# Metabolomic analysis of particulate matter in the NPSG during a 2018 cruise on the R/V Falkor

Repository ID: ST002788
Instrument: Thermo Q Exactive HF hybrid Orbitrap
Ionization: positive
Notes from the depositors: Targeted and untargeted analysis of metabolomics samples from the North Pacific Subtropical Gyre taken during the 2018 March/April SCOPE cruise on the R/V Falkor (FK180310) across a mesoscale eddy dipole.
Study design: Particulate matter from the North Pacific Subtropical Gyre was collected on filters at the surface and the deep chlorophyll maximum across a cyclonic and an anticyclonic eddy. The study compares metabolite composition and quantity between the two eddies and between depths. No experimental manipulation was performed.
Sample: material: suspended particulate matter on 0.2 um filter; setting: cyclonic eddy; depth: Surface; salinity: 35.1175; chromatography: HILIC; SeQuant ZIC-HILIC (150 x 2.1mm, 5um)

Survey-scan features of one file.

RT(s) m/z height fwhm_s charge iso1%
1075 94.546 1.6e5 18 - -
1077 314.002 5.8e4 323 - -
1078 240.022 8.4e4 276 - -
1084 95.050 7.0e4 5 - -
1086 94.546 1.5e5 9 - -
1086 396.970 3.8e4 114 - -
1088 227.018 7.2e4 321 - -
1088 200.042 6.2e4 281 - -
1089 231.983 1.4e5 209 - -
1089 182.024 8.1e4 369 - -
1089 190.957 6.1e4 150 - -
1089 313.144 4.0e4 49 - -
1090 83.015 1.8e5 424 - -
1090 341.196 3.7e4 65 - -
1091 241.019 9.3e4 248 - -
1091 98.995 5.4e4 298 - -
1092 199.042 2.2e5 214 - -
1092 239.022 2.1e5 172 - -
1092 239.985 9.9e4 242 - -
1092 238.988 9.2e4 244 - -
1092 160.013 6.6e4 104 - -
1092 199.006 6.3e4 207 - -
1092 165.064 4.9e4 67 - -
1093 102.022 2.5e5 400 - -
1093 156.983 4.3e4 201 - -
1094 158.015 2.1e5 322 - -
1094 95.050 7.3e4 10 - -
1099 95.050 7.6e4 4 - -
1099 94.546 1.5e5 18 - -
1103 173.993 6.7e4 210 - -
1103 143.055 4.6e4 391 - -
1103 232.984 4.2e4 104 - -
1105 155.982 3.2e5 340 - -
1105 253.965 7.7e4 181 - -
1106 233.981 3.8e4 107 - -
1109 130.933 4.3e4 149 - -
1109 171.959 4.3e4 161 - -
1109 270.012 3.6e4 152 - -
1111 75.100 3.9e4 185 - -
1111 94.546 1.8e5 22 - -
1111 95.050 8.7e4 23 - -
1113 132.966 5.1e4 257 - -
1114 157.980 5.4e4 238 - -
1116 237.987 2.3e5 202 - -
1116 225.021 2.2e5 371 - -
1116 101.985 5.7e4 290 - -
1116 216.006 3.7e4 50 - -
1117 153.033 6.3e4 288 - -
1119 223.987 7.7e4 209 - -
1119 192.062 4.7e4 251 - -
1119 125.986 4.0e4 132 - -
1119 232.191 3.7e4 64 - -
1121 212.939 5.1e4 168 - -
1122 284.988 4.1e4 156 - -
1123 94.546 1.6e5 25 - -
1123 83.038 3.8e4 45 - -
1125 142.054 1.3e5 417 - -
1125 90.526 4.1e4 32 - -
1126 95.050 6.9e4 7 - -
1136 143.011 6.0e4 223 - -
1137 94.546 1.6e5 22 - -
1137 367.094 1.5e5 63 - -
1138 309.041 1.0e5 79 - -
1138 167.013 6.4e4 165 - -
1144 152.036 4.6e4 278 - -
1144 120.033 3.9e4 223 - -
1145 198.008 5.7e4 306 - -
1146 128.019 4.7e4 228 - -
1147 95.050 7.8e4 33 - -
1150 140.021 9.3e4 406 - -
1150 182.078 3.8e4 96 - -
1156 101.071 3.4e5 4 - -
1156 111.092 3.1e5 4 - -
1156 89.072 2.8e5 4 - -
1156 97.077 2.6e5 4 - -
1156 98.072 2.5e5 4 - -
1156 128.082 2.2e5 5 - -
1156 85.077 2.2e5 4 - -
1156 113.071 2.1e5 4 - -
1156 115.087 2.1e5 4 - -
1156 112.087 2.0e5 5 - -
1156 126.066 2.0e5 4 - -
1156 140.082 1.8e5 4 - -
1156 102.067 1.8e5 7 - -
1156 127.087 1.7e5 4 - -
1156 131.082 1.4e5 7 - -
1156 109.076 1.4e5 4 - -
1156 292.908 1.3e5 3 - -
1156 105.066 8.4e4 6 - -
1156 138.066 6.0e4 9 - -
1156 166.098 5.8e4 17 - -
1156 88.051 5.7e4 5 - -
1156 411.989 5.3e4 59 - -
1156 114.055 4.7e4 60 - -
1156 274.274 4.4e4 29 - -
1156 84.045 4.1e4 95 - -
1157 94.546 1.6e5 22 - -
1157 179.997 5.1e4 200 - -
1159 237.954 4.4e4 105 - -
1162 101.026 2.2e5 403 - -
